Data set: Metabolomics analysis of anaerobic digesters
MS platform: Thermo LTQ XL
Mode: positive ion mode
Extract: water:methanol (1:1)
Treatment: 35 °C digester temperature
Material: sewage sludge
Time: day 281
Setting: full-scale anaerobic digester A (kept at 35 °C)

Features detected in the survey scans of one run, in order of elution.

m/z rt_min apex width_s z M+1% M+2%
453.136 11.12 2.0e4 5 - - -
121.974 11.12 1.8e4 21 - - -
60.044 11.13 4.0e5 18 - - -
172.094 11.13 1.4e4 10 - - -
279.159 11.15 1.3e4 12 - - -
590.994 11.15 1.1e4 10 - - -
390.099 11.16 2.0e5 49 1 12 -
122.964 11.16 3.7e4 9 - - -
414.077 11.16 2.0e4 10 - - -
330.064 11.16 1.7e4 9 - - -
268.188 11.16 1.2e4 14 - - -
308.087 11.18 3.5e4 19 - - -
311.095 11.18 1.9e4 25 - - -
268.979 11.18 1.7e4 8 - - -
286.106 11.19 1.8e4 8 - - -
82.945 11.21 4.5e4 6 - - -
222.879 11.21 1.3e4 5 - - -
453.635 11.21 1.1e4 15 - - -
412.081 11.22 2.4e5 31 - - -
332.074 11.22 3.7e4 21 - - -
104.961 11.24 3.9e4 11 - - -
451.648 11.24 2.7e4 11 - - -
597.172 11.24 2.0e4 29 - - -
158.912 11.24 1.9e4 29 - - -
101.071 11.24 1.6e4 17 - - -
490.963 11.24 1.2e4 8 - - -
494.083 11.25 1.1e5 45 - - -
463.303 11.25 2.6e4 13 - - -
173.787 11.25 1.9e4 49 - - -
576.086 11.27 3.6e4 37 - - -
371.079 11.27 2.1e4 18 - - -
65.013 11.27 2.0e4 25 - - -
121.974 11.27 1.7e4 11 - - -
120.102 11.27 1.6e4 12 - - -
99.360 11.27 1.5e4 19 - - -
491.609 11.27 1.2e4 7 - - -
611.355 11.27 1.0e4 3 - - -
284.972 11.28 3.3e5 72 - - -
452.635 11.28 4.5e4 25 - - -
451.151 11.28 3.5e4 15 - - -
